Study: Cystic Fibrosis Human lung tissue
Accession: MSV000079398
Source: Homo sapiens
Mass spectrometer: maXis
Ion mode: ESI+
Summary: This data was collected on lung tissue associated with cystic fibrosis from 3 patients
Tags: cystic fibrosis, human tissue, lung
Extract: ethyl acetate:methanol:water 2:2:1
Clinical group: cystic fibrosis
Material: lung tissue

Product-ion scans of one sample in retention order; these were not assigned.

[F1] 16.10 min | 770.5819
(184.0739 : 1.000)
(185.0756 : 0.099)
(573.4924 : 0.051)
(626.5225 : 0.042)
(760.6057 : 0.047)
(767.5739 : 0.069)
(768.5026 : 0.044)
(768.5568 : 0.077)

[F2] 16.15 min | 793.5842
(124.9993 : 0.046)
(184.0724 : 1.000)
(185.0737 : 0.149)
(186.0774 : 0.055)
(603.5293 : 0.121)
(782.5735 : 0.081)
(790.5692 : 0.073)
(791.5564 : 0.088)
(793.5824 : 0.177)

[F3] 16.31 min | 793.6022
(125.0019 : 0.046)
(146.9850 : 0.071)
(184.0760 : 1.000)
(185.0790 : 0.079)
(603.5482 : 0.108)
(604.5529 : 0.050)
(621.4888 : 0.075)
(782.5759 : 0.145)
(783.5872 : 0.076)
(790.5815 : 0.138)
(791.5658 : 0.051)
(793.5948 : 0.093)

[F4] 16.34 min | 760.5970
(184.0771 : 1.000)
(185.0799 : 0.067)
(760.5968 : 0.390)

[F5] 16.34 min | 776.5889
(125.0012 : 0.084)
(184.0764 : 1.000)
(339.2964 : 0.058)
(573.4993 : 0.058)
(769.9891 : 0.096)
(774.5455 : 0.053)
(776.5858 : 0.158)

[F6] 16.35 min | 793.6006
(184.0768 : 1.000)
(185.0815 : 0.078)
(341.3092 : 0.058)
(603.5444 : 0.092)
(604.5548 : 0.054)
(782.5793 : 0.054)
(783.5903 : 0.103)
(790.5862 : 0.124)
(791.5792 : 0.056)
(793.6025 : 0.130)

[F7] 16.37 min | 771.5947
(184.0764 : 1.000)
(767.5866 : 0.117)
(768.6097 : 0.067)
(769.5800 : 0.078)

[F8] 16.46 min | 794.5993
(184.0736 : 1.000)
(185.0728 : 0.066)
(339.2886 : 0.069)
(603.5336 : 0.097)
(606.5552 : 0.055)
(782.5715 : 0.072)
(791.5824 : 0.051)
(792.5814 : 0.153)
(794.6028 : 0.098)

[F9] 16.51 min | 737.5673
(124.9981 : 0.048)
(184.0714 : 1.000)
(185.0752 : 0.109)
(733.5459 : 0.084)
(734.5564 : 0.349)
(735.5643 : 0.233)

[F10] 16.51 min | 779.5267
(184.0728 : 1.000)

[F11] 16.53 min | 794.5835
(98.9837 : 0.056)
(146.9783 : 0.068)
(184.0711 : 1.000)
(185.0715 : 0.074)
(341.2938 : 0.058)
(603.5222 : 0.079)
(734.5323 : 0.075)
(735.5623 : 0.057)
(782.5493 : 0.103)
(783.5471 : 0.081)
(791.5578 : 0.106)
(792.5775 : 0.173)
(794.5891 : 0.177)

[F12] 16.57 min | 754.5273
(98.9834 : 0.064)
(124.9975 : 0.065)
(146.9806 : 0.367)
(184.0712 : 1.000)
(185.0725 : 0.062)
(239.2303 : 0.077)
(361.2693 : 0.090)
(549.4791 : 0.109)
(695.4504 : 0.062)
(706.5135 : 0.063)
(728.5062 : 0.082)
(750.5303 : 0.062)
(751.5463 : 0.066)
(754.5262 : 0.591)

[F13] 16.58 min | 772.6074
(146.9806 : 0.091)
(184.0711 : 1.000)
(363.2794 : 0.055)
(627.5276 : 0.087)
(769.5585 : 0.053)
(770.5783 : 0.129)
(772.6084 : 0.276)

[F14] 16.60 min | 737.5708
(125.0002 : 0.048)
(184.0727 : 1.000)
(185.0746 : 0.152)
(186.0787 : 0.059)
(733.5555 : 0.120)
(734.5604 : 0.303)
(735.5665 : 0.170)

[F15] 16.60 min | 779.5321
(184.0737 : 1.000)

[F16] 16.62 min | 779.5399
(184.0746 : 1.000)

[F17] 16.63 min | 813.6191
(184.0739 : 1.000)
(185.0776 : 0.107)
(809.5902 : 0.267)
(810.5928 : 0.269)
(811.5936 : 0.158)
(811.6649 : 0.045)
(813.6160 : 0.048)

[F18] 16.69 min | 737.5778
(184.0749 : 1.000)
(185.0776 : 0.177)
(186.0784 : 0.046)
(733.5614 : 0.175)
(734.5687 : 0.405)
(735.5739 : 0.181)

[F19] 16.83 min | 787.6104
(184.0760 : 1.000)
(185.0784 : 0.078)
(783.5803 : 0.072)
(784.5793 : 0.043)
(787.6081 : 0.185)

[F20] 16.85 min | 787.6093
(184.0757 : 1.000)
(185.0785 : 0.073)
(732.5634 : 0.043)
(783.5786 : 0.086)
(784.5823 : 0.069)
(787.6127 : 0.166)

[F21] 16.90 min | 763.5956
(184.0746 : 1.000)
(185.0768 : 0.080)
(759.5714 : 0.050)
(760.5857 : 0.313)
(761.5866 : 0.180)

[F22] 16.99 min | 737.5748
(184.0739 : 1.000)
(185.0764 : 0.148)
(186.0776 : 0.048)
(733.5551 : 0.174)
(734.5635 : 0.283)
(735.5660 : 0.113)

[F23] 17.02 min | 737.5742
(184.0737 : 1.000)
(185.0770 : 0.151)
(186.0789 : 0.047)
(733.5539 : 0.119)
(734.5619 : 0.231)
(735.5673 : 0.150)

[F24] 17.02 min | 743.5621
(125.0001 : 0.072)
(146.9801 : 0.084)
(184.0733 : 1.000)
(185.0776 : 0.051)
(571.4673 : 0.073)
(695.4767 : 0.049)
(706.5249 : 0.041)
(732.5382 : 0.076)
(733.5484 : 0.071)
(741.5545 : 0.064)
